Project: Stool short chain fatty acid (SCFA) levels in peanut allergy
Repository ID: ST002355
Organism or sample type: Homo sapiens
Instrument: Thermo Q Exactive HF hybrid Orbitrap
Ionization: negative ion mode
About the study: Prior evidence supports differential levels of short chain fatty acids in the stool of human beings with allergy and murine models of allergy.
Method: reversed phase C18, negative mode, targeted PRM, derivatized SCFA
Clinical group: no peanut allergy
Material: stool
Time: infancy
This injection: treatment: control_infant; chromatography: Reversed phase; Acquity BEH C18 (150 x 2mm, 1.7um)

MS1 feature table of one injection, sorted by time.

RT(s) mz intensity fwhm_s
331 324.9645 5.9e3 6
331 252.9963 5.6e3 9
331 306.9038 7.6e3 8
331 166.9262 5.5e3 1
331 346.1243 1.1e4 5
331 294.0350 9.2e3 9
331 244.0407 7.8e3 8
331 171.0195 7.2e3 13
331 191.9312 5.8e3 3
331 210.9834 5.5e3 9
332 233.1225 1.7e4 3
332 304.9069 1.2e4 8
332 225.0620 1.0e4 25
332 214.0485 6.5e3 24
332 248.0292 2.3e4 8
332 293.0898 1.3e4 3
332 178.0254 1.1e4 8
332 231.8714 6.5e3 11
332 237.9077 6.3e3 9
332 280.9278 9.1e3 8
332 222.8992 6.6e3 3
332 359.8532 6.0e3 3
332 263.8559 6.0e3 2
332 252.9966 5.7e3 3
332 150.9337 5.6e3 11
333 187.0384 7.5e3 17
333 279.9671 6.9e3 6
333 222.9157 5.4e3 6
333 174.8283 5.4e3 2
333 287.0890 5.8e3 11
333 392.9524 7.0e3 5
333 265.0946 6.9e3 2
333 273.9238 6.5e3 24
333 226.0470 5.9e3 6
333 179.9971 1.3e4 5
333 222.0520 5.5e3 2
333 393.8503 5.4e3 1
334 315.0873 1.5e4 3
334 429.8605 6.6e3 11
334 277.9363 6.2e3 7
334 235.8604 1.9e4 6
334 342.1061 1.0e4 3
334 174.9140 7.8e3 9
334 359.8718 7.0e3 40
334 318.8754 6.0e3 11
334 175.9241 5.5e3 9
334 199.9361 5.4e3 8
334 379.2108 6.6e3 3
335 308.9985 9.6e3 23
335 310.0219 7.0e3 3
335 351.9886 7.0e3 4
335 349.0136 5.9e3 1
335 230.9138 5.4e3 2
335 235.9906 2.2e4 16
335 207.9843 1.1e4 16
335 290.0901 1.1e4 4
335 174.9968 8.3e3 22
335 234.0523 6.8e3 3
335 256.8223 5.5e3 7
335 228.9636 9.9e3 15
335 227.9668 8.8e3 83
335 243.9265 7.2e3 27
335 337.9589 7.1e3 2
335 257.9193 7.0e3 21
335 174.8283 6.1e3 1
335 228.9940 5.6e3 4
335 258.8194 5.4e3 5
336 336.0958 6.8e3 2
336 248.9190 6.1e3 12
336 203.0135 5.7e3 5
336 206.8429 6.3e3 7
336 179.9023 5.5e3 7
336 212.9108 6.1e3 7
336 273.9238 6.0e3 6
336 172.8315 5.7e3 4
337 263.0790 7.1e3 3
337 317.8309 6.2e3 17
337 375.1430 2.3e4 3
337 235.9922 1.5e4 2
337 174.8284 7.2e3 5
337 253.1759 1.5e4 2
337 179.9988 6.2e3 4
337 442.8950 5.4e3 4
337 233.0045 6.8e3 7
337 333.9386 5.6e3 14
338 165.0551 6.4e3 21
338 296.8908 5.7e3 8
338 268.0944 7.0e3 3
338 363.8701 5.8e3 8
338 169.0501 5.6e3 9
338 179.0345 5.4e3 4
338 238.0834 2.0e4 4
339 263.8559 6.1e3 4
339 238.8702 5.6e3 2
340 160.9821 5.5e3 4
340 186.9140 5.4e3 5
340 273.0636 8.9e3 3
340 231.0517 1.3e4 4
340 281.0259 6.3e3 6
340 211.0033 5.8e3 3
